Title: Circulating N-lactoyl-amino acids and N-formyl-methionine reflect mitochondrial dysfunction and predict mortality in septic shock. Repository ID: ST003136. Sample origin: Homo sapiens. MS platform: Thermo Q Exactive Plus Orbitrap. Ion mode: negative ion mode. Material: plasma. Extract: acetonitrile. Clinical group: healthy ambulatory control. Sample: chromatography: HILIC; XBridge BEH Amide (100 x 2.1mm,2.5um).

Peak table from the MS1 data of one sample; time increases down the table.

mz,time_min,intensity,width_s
100.004,14.25,6.6e4,516
281.249,14.25,6.2e4,7
299.259,14.25,3.5e4,7
171.103,14.25,3.1e4,520
92.026,14.28,1.3e5,56
120.057,14.28,8.0e4,14
116.025,14.28,6.9e4,11
144.057,14.28,5.5e4,11
132.057,14.28,5.1e4,16
269.249,14.28,4.5e4,5
91.030,14.30,3.7e5,26
118.041,14.30,1.3e5,22
352.213,14.30,8.2e4,8
130.041,14.30,8.1e4,12
124.040,14.30,7.7e4,501
157.052,14.30,4.8e4,11
235.122,14.30,4.3e4,8
292.192,14.30,3.5e4,8
221.155,14.30,2.7e4,11
227.005,14.32,4.8e5,121
115.040,14.32,1.5e5,528
250.982,14.32,1.2e5,70
244.961,14.32,1.1e5,100
134.047,14.32,7.7e4,71
142.041,14.32,6.3e4,13
172.063,14.32,3.1e4,13
156.057,14.32,3.1e4,12
108.020,14.32,3.0e4,114
391.289,14.38,6.7e4,9
304.928,14.41,1.2e5,91
167.983,14.41,9.6e4,85
156.001,14.41,7.2e4,410
172.966,14.41,3.6e4,95
293.945,14.41,3.0e4,108
214.969,14.41,2.8e4,110
122.025,14.43,1.1e5,167
234.922,14.43,7.0e4,122
184.995,14.43,3.9e4,74
164.012,14.43,3.4e4,59
229.002,14.43,3.2e4,85
172.883,14.43,2.8e4,54
232.925,14.45,6.8e5,157
73.030,14.45,4.9e5,200
313.931,14.45,1.0e5,348
136.991,14.45,5.4e4,157
156.998,14.47,5.2e4,180
130.051,14.47,3.7e4,203
196.984,14.47,3.2e4,59
305.928,14.47,2.7e4,58
262.955,14.49,6.4e4,59
156.005,14.49,3.7e4,129
246.981,14.52,1.3e5,49
336.964,14.52,4.6e4,56
328.985,14.52,4.5e4,33
189.090,14.52,3.0e4,18
233.924,14.54,1.0e5,150
351.012,14.54,3.0e4,55
118.918,14.56,1.3e5,21
220.945,14.56,6.5e4,68
172.952,14.58,4.8e4,75
286.974,14.58,3.5e4,30
330.990,14.58,2.9e4,41
116.973,14.60,6.4e4,30
278.001,14.63,4.1e4,79
91.030,14.69,2.6e5,10
204.971,14.69,1.1e5,66
116.973,14.69,7.3e4,16
236.953,14.71,1.2e5,47
313.053,14.71,8.6e4,42
314.929,14.71,5.9e4,66
276.943,14.71,3.8e4,63
374.328,14.73,6.6e4,10
257.016,14.73,4.7e4,64
248.987,14.76,7.1e4,55
118.933,14.76,2.6e4,39
174.955,14.78,4.1e5,174
178.984,14.78,3.1e4,62
173.958,14.80,6.3e5,174
254.961,14.80,2.3e5,60
179.038,14.80,1.8e5,79
311.902,14.80,6.5e4,80
293.891,14.80,5.3e4,70
312.899,14.80,4.0e4,78
268.131,14.80,3.6e4,55
216.854,14.80,3.3e4,21
310.902,14.82,2.9e5,92
294.889,14.82,3.5e4,76
78.919,14.82,3.2e4,57
256.962,14.84,1.1e5,62
156.944,14.84,5.9e4,106
144.067,14.84,4.9e4,82
286.912,14.87,2.7e5,106
288.909,14.87,1.1e5,99
197.994,14.87,8.3e4,62
348.935,14.87,5.9e4,29
172.950,14.87,4.3e4,92
186.077,14.87,4.3e4,76
334.939,14.87,4.3e4,62
142.051,14.87,4.2e4,521
112.999,14.87,3.7e4,520
136.936,14.87,3.2e4,85
187.061,14.87,2.8e4,84
292.892,14.89,2.1e5,85
174.962,14.89,9.0e4,163
221.031,14.89,7.7e4,60
396.866,14.89,5.6e4,24
242.104,14.89,3.6e4,51
278.998,14.89,2.8e4,41
270.958,14.89,2.5e4,47
474.843,14.91,4.8e4,18
172.966,14.91,3.8e4,17
212.929,14.91,3.4e4,32
159.067,14.91,2.8e4,76
168.067,14.91,2.6e4,53
113.036,14.93,6.2e4,118
252.925,14.93,4.8e4,18
215.015,14.93,3.3e4,58
73.030,14.95,5.5e5,53
210.932,14.95,5.0e5,37
336.899,14.95,4.2e5,32
209.934,14.95,1.2e5,37
418.902,14.95,1.1e5,38
155.947,14.95,9.1e4,109
171.067,14.95,4.7e4,79
414.876,14.95,4.7e4,17
360.935,14.95,4.4e4,33
295.086,14.95,3.6e4,42
270.935,14.95,3.5e4,51
417.906,14.95,3.3e4,33
343.995,14.97,3.0e5,42
335.903,14.97,1.1e5,34
197.093,14.97,6.9e4,51
265.075,14.97,5.4e4,80
252.979,14.97,5.2e4,70
310.141,14.97,3.0e4,47
301.968,14.97,2.6e4,38
299.972,15.00,3.7e4,42
122.025,15.02,1.0e5,57
276.932,15.04,2.0e5,42
340.924,15.04,1.6e5,46
300.968,15.04,1.4e5,43
257.925,15.04,1.1e5,42
176.984,15.04,8.7e4,54
440.885,15.04,3.3e4,51
156.013,15.06,1.2e5,93
277.932,15.06,3.7e4,41
118.970,15.06,3.6e4,64
356.899,15.06,2.8e4,43
137.996,15.08,2.9e4,51
258.921,15.11,4.2e5,43
102.038,15.11,7.6e4,78
339.928,15.11,5.7e4,47
259.921,15.13,7.2e4,41
275.936,15.13,5.1e4,40
341.924,15.13,2.9e4,47
145.051,15.13,2.9e4,75
143.991,15.13,2.6e4,67
235.954,15.15,1.9e5,93
116.973,15.15,8.8e4,32
164.978,15.15,5.5e4,51
260.918,15.15,4.1e4,42
280.958,15.15,3.3e4,50
87.045,15.17,1.5e5,80
198.954,15.17,1.1e5,41
124.002,15.17,7.1e4,51
180.952,15.17,4.5e4,49
222.991,15.19,7.9e4,40
194.940,15.19,5.5e4,32
197.958,15.19,3.3e4,41
91.030,15.24,3.7e5,29
239.060,15.26,7.0e4,34
98.949,15.26,6.5e4,34
80.917,15.26,3.6e4,51
94.005,15.26,3.6e4,59
241.002,15.26,2.6e4,29
311.169,15.28,1.2e5,17
165.041,15.28,6.8e4,34
82.954,15.28,4.7e4,33
160.912,15.28,3.5e4,88
313.079,15.28,3.4e4,34
158.912,15.28,3.4e4,58
144.976,15.30,4.3e4,54
213.079,15.30,2.7e4,78
100.986,15.33,2.8e5,66
116.960,15.33,7.4e4,29
297.153,15.33,4.0e4,16
227.202,15.33,3.9e4,22
188.966,15.33,3.3e4,33
77.970,15.33,2.5e4,47
255.233,15.35,4.3e5,21
91.031,15.35,4.2e5,11
76.970,15.35,3.4e5,49
95.981,15.35,1.2e5,40
126.017,15.35,1.1e5,71
325.185,15.35,1.1e5,19
139.976,15.35,4.5e4,30
265.148,15.35,4.1e4,21
156.955,15.35,3.9e4,21
380.906,15.35,3.3e4,40
220.887,15.35,3.3e4,36
